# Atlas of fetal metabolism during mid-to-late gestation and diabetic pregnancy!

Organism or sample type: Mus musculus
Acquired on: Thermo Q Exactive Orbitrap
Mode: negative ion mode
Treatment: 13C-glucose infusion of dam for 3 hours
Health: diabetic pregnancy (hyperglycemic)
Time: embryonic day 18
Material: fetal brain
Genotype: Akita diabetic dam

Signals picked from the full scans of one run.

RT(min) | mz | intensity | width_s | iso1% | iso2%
15.00 | 182.9811 | 1.5e4 | 42 | - | -
15.00 | 238.9473 | 1.3e4 | 276 | - | -
15.00 | 293.7848 | 1.3e4 | 25 | - | -
15.00 | 117.0391 | 1.2e4 | 306 | - | -
15.11 | 182.8981 | 5.3e4 | 46 | - | -
15.18 | 185.0279 | 1.8e4 | 28 | - | -
15.18 | 188.9531 | 1.5e4 | 293 | - | -
15.23 | 182.9369 | 9.9e4 | 39 | - | -
15.23 | 182.9871 | 7.3e4 | 28 | - | -
15.23 | 250.0355 | 7.0e4 | 316 | - | -
15.23 | 94.9690 | 2.1e4 | 63 | - | -
15.23 | 430.8714 | 1.3e4 | 231 | - | -
15.29 | 313.9297 | 1.4e4 | 237 | - | -
15.35 | 148.9602 | 2.2e4 | 258 | - | -
15.41 | 182.9557 | 8.3e4 | 35 | - | -
15.41 | 235.9523 | 5.9e4 | 210 | - | -
15.41 | 290.0157 | 1.3e4 | 272 | - | -
15.53 | 142.9615 | 1.5e4 | 303 | - | -
15.53 | 94.9676 | 1.2e4 | 101 | - | -
15.58 | 392.8617 | 3.8e4 | 203 | - | -
15.58 | 288.8941 | 2.2e4 | 230 | - | -
15.58 | 280.9040 | 2.0e4 | 292 | - | -
15.58 | 214.9324 | 1.7e4 | 258 | - | -
15.58 | 297.1517 | 1.4e4 | 323 | - | -
15.70 | 182.9545 | 7.4e4 | 73 | - | -
15.76 | 183.0293 | 6.2e4 | 24 | - | -
15.76 | 182.9294 | 4.1e4 | 53 | - | -
15.76 | 182.9993 | 1.6e4 | 39 | - | -
15.76 | 141.9648 | 1.6e4 | 306 | - | -
15.82 | 158.9744 | 2.3e4 | 296 | - | -
15.94 | 272.9156 | 1.2e4 | 172 | - | -
16.00 | 95.0036 | 1.5e4 | 67 | - | -
16.00 | 133.0167 | 1.4e4 | 316 | - | -
16.05 | 406.9006 | 1.4e5 | 227 | - | -
16.05 | 314.8846 | 1.0e5 | 234 | - | -
16.05 | 154.9581 | 5.3e4 | 238 | - | -
16.05 | 372.9131 | 1.2e4 | 217 | - | -
16.11 | 414.8433 | 3.0e4 | 238 | - | -
16.11 | 372.8747 | 2.2e4 | 207 | - | -
16.11 | 234.9313 | 1.6e4 | 265 | - | -
16.17 | 182.9802 | 2.5e4 | 31 | - | -
16.22 | 329.9230 | 3.4e4 | 210 | - | -
16.22 | 182.9418 | 1.5e4 | 94 | - | -
16.22 | 292.9152 | 1.5e4 | 146 | - | -
16.22 | 256.8894 | 1.4e4 | 279 | - | -
16.28 | 256.9148 | 1.6e4 | 205 | - | -
16.28 | 316.8808 | 1.4e4 | 191 | - | -
16.28 | 173.9685 | 1.3e4 | 216 | - | -
16.28 | 122.0312 | 1.3e4 | 337 | - | -
16.34 | 252.9428 | 2.2e4 | 213 | - | -
16.34 | 305.9931 | 1.3e4 | 265 | - | -
16.34 | 354.9025 | 1.2e4 | 200 | - | -
16.40 | 328.9236 | 2.1e5 | 224 | - | -
16.40 | 182.9376 | 8.2e4 | 31 | - | -
16.40 | 251.9460 | 2.8e4 | 213 | - | -
16.40 | 350.8929 | 1.2e4 | 200 | - | -
16.45 | 182.8960 | 6.1e4 | 80 | - | -
16.45 | 184.9349 | 2.5e4 | 70 | - | -
16.45 | 212.9491 | 1.6e4 | 182 | - | -
16.45 | 165.9418 | 1.5e4 | 292 | - | -
16.45 | 348.8598 | 1.4e4 | 199 | - | -
16.45 | 370.8916 | 1.2e4 | 146 | - | -
16.52 | 407.9000 | 3.2e4 | 224 | - | -
16.52 | 408.8991 | 1.6e4 | 214 | - | -
16.63 | 183.0275 | 8.0e4 | 24 | - | -
16.63 | 238.8903 | 1.6e4 | 69 | - | -
16.63 | 94.9697 | 1.5e4 | 52 | - | -
16.63 | 388.8524 | 1.4e4 | 185 | - | -
16.63 | 172.9751 | 1.3e4 | 272 | - | -
16.63 | 232.9358 | 1.2e4 | 231 | - | -
16.63 | 370.8511 | 1.2e4 | 164 | - | -
16.69 | 182.9790 | 1.7e4 | 38 | - | -
16.74 | 254.9180 | 1.6e5 | 227 | - | -
16.74 | 171.0760 | 1.5e4 | 405 | - | -
16.74 | 436.8245 | 1.4e4 | 252 | - | -
16.81 | 172.9688 | 2.3e5 | 223 | - | -
16.81 | 182.9872 | 7.6e4 | 24 | - | -
16.81 | 154.9706 | 2.9e4 | 160 | - | -
16.81 | 330.9205 | 2.1e4 | 185 | - | -
16.81 | 94.9686 | 1.9e4 | 111 | - | -
16.81 | 276.9252 | 1.8e4 | 136 | - | -
16.81 | 198.9481 | 1.5e4 | 178 | - | -
16.87 | 270.8918 | 1.5e4 | 171 | - | -
16.98 | 182.9988 | 1.4e4 | 38 | - | -
17.04 | 156.9415 | 1.4e5 | 309 | - | -
17.04 | 336.8666 | 3.4e4 | 234 | - | -
17.04 | 152.9819 | 1.8e4 | 167 | - | -
17.04 | 232.9483 | 1.7e4 | 146 | - | -
17.04 | 182.9269 | 1.7e4 | 38 | - | -
17.04 | 288.0691 | 1.2e4 | 185 | - | -
17.10 | 156.9067 | 3.8e4 | 45 | 20 | 30
17.10 | 254.9298 | 1.9e4 | 142 | - | -
17.10 | 315.8840 | 1.8e4 | 230 | - | -
17.10 | 255.9175 | 1.7e4 | 205 | - | -
17.10 | 160.9083 | 1.2e4 | 48 | - | -
17.15 | 182.9904 | 7.9e4 | 35 | - | -
17.15 | 182.8983 | 5.0e4 | 14 | - | -
17.15 | 394.8581 | 1.2e4 | 209 | - | -
17.21 | 183.0297 | 5.0e4 | 55 | - | -
17.21 | 299.8622 | 1.2e4 | 28 | - | -
